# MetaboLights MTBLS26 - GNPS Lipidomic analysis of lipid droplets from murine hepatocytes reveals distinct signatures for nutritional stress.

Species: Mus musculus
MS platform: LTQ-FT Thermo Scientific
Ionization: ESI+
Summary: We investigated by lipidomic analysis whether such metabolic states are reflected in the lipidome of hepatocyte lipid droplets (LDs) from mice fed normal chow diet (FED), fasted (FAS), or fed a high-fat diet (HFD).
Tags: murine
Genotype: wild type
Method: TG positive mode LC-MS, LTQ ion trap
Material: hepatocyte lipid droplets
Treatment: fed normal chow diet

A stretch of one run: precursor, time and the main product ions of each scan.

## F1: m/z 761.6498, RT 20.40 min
201.158;3 | 203.221;5 | 269.170;14 | 270.314;4 | 287.177;31 | 288.138;9 | 313.186;6 | 439.310;100 | 440.302;40 | 463.386;4 | 465.308;4 | 487.329;19 | 488.316;8 | 599.432;21 | 600.416;16 | 743.442;31 | 744.441;27.

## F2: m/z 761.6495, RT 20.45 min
201.117;4 | 203.147;4 | 269.181;13 | 270.200;4 | 287.200;33 | 288.266;7 | 313.206;5 | 439.293;100 | 440.315;34 | 487.299;18 | 488.272;8 | 599.445;20 | 600.403;12 | 743.427;25 | 744.429;23.

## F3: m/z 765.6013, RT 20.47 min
313.208;11 | 327.188;8 | 439.307;12 | 461.254;35 | 487.300;5 | 509.289;100 | 599.552;8 | 621.406;92.

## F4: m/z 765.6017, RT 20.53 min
201.099;3 | 313.196;8 | 327.217;8 | 439.270;13 | 461.272;36 | 487.301;4 | 509.257;100 | 599.469;7 | 621.356;87.

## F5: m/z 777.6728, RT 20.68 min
327.182;4 | 366.994;17 | 473.231;8 | 482.416;13 | 559.230;9 | 616.590;10 | 627.818;5 | 633.727;4 | 641.000;5 | 641.995;16 | 683.681;8 | 695.818;6 | 703.860;10 | 708.722;100 | 709.654;26 | 746.163;9 | 759.727;4.

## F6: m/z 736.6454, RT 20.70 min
263.164;5 | 437.294;7 | 439.296;78 | 463.282;92 | 465.326;12 | 575.391;100 | 719.376;9.

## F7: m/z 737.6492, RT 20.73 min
263.142;7 | 437.300;6 | 438.320;4 | 439.334;85 | 440.330;53 | 463.301;100 | 464.311;78 | 465.307;11 | 466.332;10 | 575.470;80 | 576.441;99 | 719.419;7 | 720.393;10.

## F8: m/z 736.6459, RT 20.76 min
263.151;6 | 437.283;6 | 439.297;77 | 463.312;100 | 465.319;11 | 575.414;100 | 719.358;9.

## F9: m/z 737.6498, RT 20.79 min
263.168;8 | 437.285;6 | 439.299;82 | 440.316;41 | 463.327;100 | 464.319;55 | 465.307;11 | 466.344;7 | 575.398;84 | 576.403;83 | 719.469;7 | 720.495;9.

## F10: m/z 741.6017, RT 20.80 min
439.317;11 | 459.317;4 | 461.278;38 | 463.296;17 | 485.288;100 | 487.278;7 | 575.421;28 | 597.399;97.

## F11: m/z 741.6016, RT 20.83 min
439.301;10 | 459.257;4 | 461.267;36 | 463.305;15 | 485.284;93 | 487.254;6 | 575.412;27 | 597.395;100.

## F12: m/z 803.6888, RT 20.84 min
298.233;9 | 351.369;17 | 437.273;5 | 515.414;10 | 547.308;18 | 575.273;5 | 576.273;5 | 598.693;12 | 650.959;12 | 664.685;12 | 666.047;13 | 666.794;80 | 708.412;8 | 734.716;100 | 735.865;20 | 741.403;10 | 742.552;66 | 743.719;17 | 757.778;12 | 767.348;24 | 785.539;17 | 786.727;4.

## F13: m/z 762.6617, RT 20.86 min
439.251;4 | 440.355;5 | 463.265;60 | 465.326;52 | 601.449;100 | 727.496;9 | 745.476;52.

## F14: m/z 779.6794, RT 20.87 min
327.359;25 | 370.051;16 | 453.265;35 | 475.362;57 | 509.370;100 | 511.321;11 | 523.388;58 | 607.182;5 | 611.545;8 | 613.399;13 | 635.612;87 | 642.737;51 | 643.679;21 | 710.727;63 | 711.455;5 | 722.364;5.

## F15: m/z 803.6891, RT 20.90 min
237.227;12 | 431.364;5 | 439.676;10 | 533.288;16 | 599.048;15 | 603.818;6 | 620.406;10 | 666.584;94 | 667.273;5 | 717.759;12 | 734.686;100 | 735.588;10 | 742.657;25 | 744.613;28 | 756.775;13 | 757.500;9 | 768.636;5 | 785.502;16.

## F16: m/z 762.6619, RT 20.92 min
439.389;3 | 463.302;61 | 465.325;52 | 489.417;3 | 601.464;100 | 727.502;10 | 745.453;50.

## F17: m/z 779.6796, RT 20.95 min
285.000;4 | 327.306;27 | 453.364;5 | 475.357;19 | 495.182;4 | 497.455;3 | 501.409;6 | 509.356;100 | 514.813;14 | 523.495;34 | 597.455;4 | 635.572;49 | 643.000;3 | 648.318;9 | 694.182;3 | 697.273;4 | 710.834;22 | 711.724;20 | 723.779;12 | 732.413;7 | 734.682;10 | 761.829;17.

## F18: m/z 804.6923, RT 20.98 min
422.364;7 | 562.402;13 | 667.320;16 | 668.807;33 | 677.496;15 | 734.000;5 | 735.721;29 | 736.494;100 | 743.770;17 | 744.583;51 | 745.455;6 | 758.867;28 | 770.091;7 | 786.727;7 | 787.552;36.

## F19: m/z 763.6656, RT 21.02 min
439.330;5 | 463.305;63 | 464.359;17 | 465.332;50 | 466.348;15 | 489.319;8 | 573.421;3 | 600.950;3 | 601.469;100 | 602.462;40 | 727.513;9 | 728.531;6 | 745.499;52 | 746.553;25.

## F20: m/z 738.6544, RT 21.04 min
263.200;6 | 264.233;6 | 438.312;6 | 439.324;45 | 440.319;80 | 441.336;46 | 463.315;45 | 464.314;100 | 465.324;70 | 466.358;11 | 467.347;6 | 575.432;22 | 576.434;93 | 577.449;98 | 720.492;7 | 721.435;11.

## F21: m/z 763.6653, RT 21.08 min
289.181;4 | 439.329;6 | 463.302;57 | 464.351;15 | 465.341;51 | 466.340;12 | 489.360;10 | 600.931;3 | 601.475;100 | 602.475;34 | 727.501;9 | 728.517;4 | 745.493;55 | 746.535;20.

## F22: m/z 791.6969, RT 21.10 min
465.225;7 | 466.192;5 | 467.216;7 | 489.435;7 | 490.410;9 | 491.349;16 | 492.405;17 | 493.336;9 | 509.402;11 | 535.091;6 | 535.618;8 | 601.566;24 | 625.404;5 | 628.310;6 | 629.522;13 | 647.493;23 | 654.724;19 | 722.496;6 | 723.456;5 | 755.636;16 | 773.437;100 | 774.498;31.

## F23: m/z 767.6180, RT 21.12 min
461.269;5 | 463.349;13 | 465.265;11 | 485.307;73 | 487.280;53 | 489.470;3 | 511.276;21 | 595.447;3 | 601.459;27 | 623.431;100 | 749.616;3.

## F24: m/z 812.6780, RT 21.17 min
293.287;11 | 311.173;18 | 465.351;4 | 467.321;100 | 511.270;11 | 539.288;3 | 623.417;4 | 651.390;13 | 795.582;20.

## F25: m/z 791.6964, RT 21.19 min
289.351;10 | 434.321;10 | 461.375;15 | 466.454;18 | 467.385;22 | 490.522;13 | 491.279;25 | 492.420;14 | 493.456;21 | 535.384;23 | 573.537;10 | 601.553;19 | 602.529;20 | 628.430;10 | 629.546;77 | 630.567;17 | 647.516;15 | 654.545;13 | 655.085;29 | 723.276;13 | 773.654;100 | 774.648;88.

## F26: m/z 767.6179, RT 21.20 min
461.395;11 | 463.250;13 | 465.428;9 | 485.290;69 | 487.305;47 | 489.436;4 | 511.323;26 | 595.498;4 | 601.424;24 | 623.390;100.

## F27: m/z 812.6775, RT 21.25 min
293.165;10 | 311.287;19 | 467.333;100 | 511.326;11 | 623.430;4 | 651.426;11 | 795.515;20.

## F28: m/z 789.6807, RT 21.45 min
201.101;4 | 203.215;5 | 269.174;13 | 270.301;3 | 287.173;30 | 288.189;8 | 341.380;4 | 465.324;3 | 467.349;100 | 468.346;46 | 487.278;14 | 488.282;9 | 599.441;4 | 627.463;19 | 628.441;13 | 771.400;26 | 772.399;33.

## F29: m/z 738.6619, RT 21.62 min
439.308;50 | 465.320;100 | 577.441;94 | 721.434;12.

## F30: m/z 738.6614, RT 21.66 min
439.282;54 | 465.315;100 | 577.440;94 | 721.400;11.
